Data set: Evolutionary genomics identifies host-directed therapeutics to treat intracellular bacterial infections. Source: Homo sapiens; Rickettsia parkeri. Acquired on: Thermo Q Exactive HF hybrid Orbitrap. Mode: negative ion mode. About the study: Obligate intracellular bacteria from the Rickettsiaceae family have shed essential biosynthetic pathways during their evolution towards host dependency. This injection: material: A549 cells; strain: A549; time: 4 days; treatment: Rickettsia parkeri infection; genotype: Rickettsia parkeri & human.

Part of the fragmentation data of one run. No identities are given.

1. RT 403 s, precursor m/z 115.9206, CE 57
**Major, 30-100%** 99.926	115.921
**Moderate, 5-30%** 52.780	58.968	74.276

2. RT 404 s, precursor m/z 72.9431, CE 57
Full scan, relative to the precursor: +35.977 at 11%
**Major, 30-100%** 59.554	70.287

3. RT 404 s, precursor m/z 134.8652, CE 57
**Major, 30-100%** 99.926	134.865

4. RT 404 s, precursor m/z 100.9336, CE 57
**Major, 30-100%** 100.933
**Moderate, 5-30%** 59.518	60.264	63.270

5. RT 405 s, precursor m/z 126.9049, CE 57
**Major, 30-100%** 126.905
**Minor, 0-5%** 52.129	67.537	73.794	109.364

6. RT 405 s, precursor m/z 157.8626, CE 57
**Major, 30-100%** 157.863
**Minor, 0-5%** 104.920	120.897

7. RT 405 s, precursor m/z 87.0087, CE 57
**Major, 30-100%** 75.927	87.009

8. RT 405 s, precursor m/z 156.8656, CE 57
**Major, 30-100%** 156.866
**Moderate, 5-30%** 86.639	147.927	154.708
**Minor, 0-5%** 52.591	71.738	90.527	97.519	102.461

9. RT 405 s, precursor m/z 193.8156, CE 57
**Major, 30-100%** 158.847	193.815
**Moderate, 5-30%** 70.946	87.973

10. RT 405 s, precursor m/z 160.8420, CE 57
**Major, 30-100%** 160.842
**Minor, 0-5%** 160.799	160.875

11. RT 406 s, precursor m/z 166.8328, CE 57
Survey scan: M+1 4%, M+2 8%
**Major, 30-100%** 166.833
**Moderate, 5-30%** 54.945
**Minor, 0-5%** 59.990	83.974

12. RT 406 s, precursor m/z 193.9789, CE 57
**Major, 30-100%** 158.846
**Moderate, 5-30%** 70.946
**Minor, 0-5%** 52.643	133.294

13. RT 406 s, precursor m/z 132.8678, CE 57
**Major, 30-100%** 115.921	132.868
**Moderate, 5-30%** 97.931	99.926
**Minor, 0-5%** 100.934

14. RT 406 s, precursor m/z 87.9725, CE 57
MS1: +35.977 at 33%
**Major, 30-100%** 65.168	67.987

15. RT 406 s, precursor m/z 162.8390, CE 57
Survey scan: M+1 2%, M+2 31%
**Major, 30-100%** 162.839
**Minor, 0-5%** 122.880

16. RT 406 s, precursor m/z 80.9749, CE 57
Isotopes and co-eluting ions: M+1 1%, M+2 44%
**Major, 30-100%** 52.689	54.071	54.395	61.512	78.287	78.591

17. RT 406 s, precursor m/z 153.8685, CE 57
**Major, 30-100%** 153.869
**Minor, 0-5%** 118.900

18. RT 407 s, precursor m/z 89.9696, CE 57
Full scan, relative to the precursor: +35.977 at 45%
**Major, 30-100%** 50.700	82.411

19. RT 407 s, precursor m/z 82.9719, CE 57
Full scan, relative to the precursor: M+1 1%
**Major, 30-100%** 67.427

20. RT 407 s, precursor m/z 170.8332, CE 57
**Major, 30-100%** 170.833
**Moderate, 5-30%** 126.881
**Minor, 0-5%** 50.496	59.418	62.567	65.562	90.314	98.308	103.951	167.716

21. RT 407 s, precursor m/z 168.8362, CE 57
**Major, 30-100%** 168.836
**Minor, 0-5%** 63.037	85.071	105.033

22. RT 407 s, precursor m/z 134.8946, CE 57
**Major, 30-100%** 134.895
**Moderate, 5-30%** 99.926

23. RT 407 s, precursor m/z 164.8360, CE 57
**Major, 30-100%** 164.836
**Minor, 0-5%** 164.793	164.870

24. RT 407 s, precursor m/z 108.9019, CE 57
**Major, 30-100%** 108.902
**Moderate, 5-30%** 53.994	57.381	63.006	89.334	106.293

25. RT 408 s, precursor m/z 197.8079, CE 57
**Major, 30-100%** 160.842	162.839	197.808

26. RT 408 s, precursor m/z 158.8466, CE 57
**Major, 30-100%** 158.847
**Minor, 0-5%** 57.973	66.987	116.879

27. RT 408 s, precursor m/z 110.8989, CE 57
**Major, 30-100%** 110.899
**Moderate, 5-30%** 51.790	58.244	68.732	98.091	107.051

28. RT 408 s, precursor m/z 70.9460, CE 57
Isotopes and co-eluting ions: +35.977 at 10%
**Major, 30-100%** 56.127	70.946

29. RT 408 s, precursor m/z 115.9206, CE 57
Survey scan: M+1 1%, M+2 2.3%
**Major, 30-100%** 99.926	115.921

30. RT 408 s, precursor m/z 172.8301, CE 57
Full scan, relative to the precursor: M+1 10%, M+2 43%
**Major, 30-100%** 172.830
**Moderate, 5-30%** 128.878
**Minor, 0-5%** 54.301	90.355	118.446

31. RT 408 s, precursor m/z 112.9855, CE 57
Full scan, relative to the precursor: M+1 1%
**Major, 30-100%** 68.996

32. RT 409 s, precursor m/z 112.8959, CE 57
**Major, 30-100%** 68.996

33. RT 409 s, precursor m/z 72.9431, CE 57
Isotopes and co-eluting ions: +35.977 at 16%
**Major, 30-100%** 54.316	54.672	54.972	55.695	57.835	58.170	58.510	61.236	62.316	64.189	68.084	69.148	70.004	71.360

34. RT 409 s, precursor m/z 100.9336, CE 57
**Major, 30-100%** 99.926
**Moderate, 5-30%** 100.926	100.934

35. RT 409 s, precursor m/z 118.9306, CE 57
**Major, 30-100%** 68.782	70.351	76.520	89.455	89.541	101.924

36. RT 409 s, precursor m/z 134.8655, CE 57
**Major, 30-100%** 99.926
**Moderate, 5-30%** 134.865

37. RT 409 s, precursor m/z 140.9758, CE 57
**Major, 30-100%** 70.946	109.388

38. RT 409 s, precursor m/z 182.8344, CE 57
**Major, 30-100%** 108.902
**Moderate, 5-30%** 139.093

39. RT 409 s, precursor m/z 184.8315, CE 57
**Major, 30-100%** 108.902	110.899
**Minor, 0-5%** 90.959	112.001	144.163	157.799

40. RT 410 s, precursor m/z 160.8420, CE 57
**Major, 30-100%** 160.842
**Minor, 0-5%** 160.799	160.875

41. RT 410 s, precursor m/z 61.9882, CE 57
**Major, 30-100%** 61.988

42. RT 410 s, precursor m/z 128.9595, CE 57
**Major, 30-100%** 54.617	68.759	69.373	74.498	75.807	97.594	104.922	119.424

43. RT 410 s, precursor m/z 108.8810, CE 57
**Major, 30-100%** 60.629	65.588	66.305	92.652	101.174

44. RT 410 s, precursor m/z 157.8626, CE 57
**Major, 30-100%** 157.863
**Moderate, 5-30%** 120.896
**Minor, 0-5%** 66.054	141.891

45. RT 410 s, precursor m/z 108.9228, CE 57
**Major, 30-100%** 94.895

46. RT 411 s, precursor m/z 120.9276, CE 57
**Major, 30-100%** 90.867	104.919	107.113

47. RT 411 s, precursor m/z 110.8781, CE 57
**Major, 30-100%** 60.799	81.027	87.347

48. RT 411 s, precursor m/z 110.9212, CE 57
**Major, 30-100%** 54.955	77.252	105.989

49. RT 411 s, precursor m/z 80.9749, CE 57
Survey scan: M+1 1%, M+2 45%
**Major, 30-100%** 57.129	62.088

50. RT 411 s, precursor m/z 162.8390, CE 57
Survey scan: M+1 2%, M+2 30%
**Major, 30-100%** 162.839
**Minor, 0-5%** 162.799	162.863	162.871	162.887

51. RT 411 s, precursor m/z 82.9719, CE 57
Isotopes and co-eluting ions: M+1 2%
**Major, 30-100%** 50.391	55.998	58.484	63.434

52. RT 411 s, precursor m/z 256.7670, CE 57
**Major, 30-100%** 108.902
**Moderate, 5-30%** 220.847

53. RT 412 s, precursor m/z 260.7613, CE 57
**Major, 30-100%** 108.902	110.899
**Moderate, 5-30%** 112.896
**Minor, 0-5%** 99.000

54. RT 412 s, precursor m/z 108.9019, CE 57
**Major, 30-100%** 108.902
**Moderate, 5-30%** 59.073	60.493
**Minor, 0-5%** 58.129

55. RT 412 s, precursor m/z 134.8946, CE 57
**Major, 30-100%** 134.895
**Moderate, 5-30%** 99.926

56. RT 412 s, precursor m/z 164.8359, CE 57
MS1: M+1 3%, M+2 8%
**Major, 30-100%** 164.836
**Minor, 0-5%** 107.418

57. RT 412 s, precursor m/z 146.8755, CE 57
**Major, 30-100%** 59.489	61.916	66.323

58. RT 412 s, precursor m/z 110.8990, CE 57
**Major, 30-100%** 110.899
**Minor, 0-5%** 102.224

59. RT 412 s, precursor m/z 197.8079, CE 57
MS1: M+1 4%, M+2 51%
**Major, 30-100%** 160.842	162.839	197.808

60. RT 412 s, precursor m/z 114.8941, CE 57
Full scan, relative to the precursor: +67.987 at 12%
**Major, 30-100%** 92.004	97.932	99.926	114.894

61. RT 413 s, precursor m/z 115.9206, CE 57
**Major, 30-100%** 99.926	115.921

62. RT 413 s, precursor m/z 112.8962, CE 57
**Major, 30-100%** 68.996
**Moderate, 5-30%** 112.896

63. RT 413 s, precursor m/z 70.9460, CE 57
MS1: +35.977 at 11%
**Major, 30-100%** 50.134	50.353	50.520	50.562	51.741	54.809	55.375	57.042	58.487	60.345	62.671	62.748	63.910	66.703

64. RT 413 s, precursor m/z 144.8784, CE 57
**Major, 30-100%** 115.920
**Moderate, 5-30%** 89.979	124.211

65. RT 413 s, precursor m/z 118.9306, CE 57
**Major, 30-100%** 59.909	83.994	101.924

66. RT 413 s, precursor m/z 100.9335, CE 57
**Major, 30-100%** 100.934
**Moderate, 5-30%** 52.590	64.483

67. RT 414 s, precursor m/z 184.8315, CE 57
**Major, 30-100%** 108.902	110.899

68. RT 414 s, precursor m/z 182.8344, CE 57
**Major, 30-100%** 108.902

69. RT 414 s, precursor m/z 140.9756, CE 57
**Major, 30-100%** 51.810	52.189	70.946	71.058	78.024

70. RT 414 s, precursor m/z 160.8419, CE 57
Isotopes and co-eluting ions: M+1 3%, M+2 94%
**Major, 30-100%** 160.842
**Minor, 0-5%** 160.809	160.884

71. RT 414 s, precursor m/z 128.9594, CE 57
**Major, 30-100%** 63.554	65.468	78.767	87.124

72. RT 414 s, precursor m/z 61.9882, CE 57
**Major, 30-100%** 61.988

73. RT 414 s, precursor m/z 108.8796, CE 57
**Major, 30-100%** 94.111	94.988	104.920

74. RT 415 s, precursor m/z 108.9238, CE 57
**Major, 30-100%** 76.055

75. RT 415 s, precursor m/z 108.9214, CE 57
**Major, 30-100%** 94.203

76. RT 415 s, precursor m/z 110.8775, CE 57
**Major, 30-100%** 56.598	59.381	104.921

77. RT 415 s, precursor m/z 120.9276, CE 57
**Major, 30-100%** 60.049	83.064	115.631

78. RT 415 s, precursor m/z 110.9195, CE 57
**Major, 30-100%** 79.918	86.954	102.141	110.922

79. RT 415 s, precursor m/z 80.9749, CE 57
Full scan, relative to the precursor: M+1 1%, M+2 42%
**Major, 30-100%** 50.954	53.961	56.929	57.018	58.026	64.080	65.097	67.042	69.021

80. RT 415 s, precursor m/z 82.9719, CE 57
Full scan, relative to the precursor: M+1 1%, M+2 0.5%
**Major, 30-100%** 83.124

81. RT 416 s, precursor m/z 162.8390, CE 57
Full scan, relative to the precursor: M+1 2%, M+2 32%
**Major, 30-100%** 162.839
**Minor, 0-5%** 118.992

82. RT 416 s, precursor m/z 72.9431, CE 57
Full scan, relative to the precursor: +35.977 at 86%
**Major, 30-100%** 51.079	51.462	51.598	53.129	55.308	57.305	57.345	59.692	63.066	65.528	66.521	66.645	67.195	70.619

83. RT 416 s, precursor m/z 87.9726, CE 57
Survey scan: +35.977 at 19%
**Major, 30-100%** 69.108	75.242	75.804

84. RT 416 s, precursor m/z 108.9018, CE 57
**Major, 30-100%** 108.902
**Moderate, 5-30%** 62.191

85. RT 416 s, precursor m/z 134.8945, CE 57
**Major, 30-100%** 134.895
**Moderate, 5-30%** 99.926

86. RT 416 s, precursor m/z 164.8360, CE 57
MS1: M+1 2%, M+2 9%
**Major, 30-100%** 164.836
**Minor, 0-5%** 83.997	140.036

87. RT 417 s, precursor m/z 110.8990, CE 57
**Major, 30-100%** 110.899
**Moderate, 5-30%** 53.067	75.812
**Minor, 0-5%** 51.839	78.591

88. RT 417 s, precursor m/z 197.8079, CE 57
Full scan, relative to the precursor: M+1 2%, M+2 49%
**Major, 30-100%** 160.842	162.839	197.808

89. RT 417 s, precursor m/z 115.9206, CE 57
**Major, 30-100%** 99.926	115.921

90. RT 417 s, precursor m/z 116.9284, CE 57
**Major, 30-100%** 99.926	116.928
**Moderate, 5-30%** 73.029	100.926

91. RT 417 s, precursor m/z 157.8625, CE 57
**Major, 30-100%** 157.863
**Minor, 0-5%** 120.897	125.872
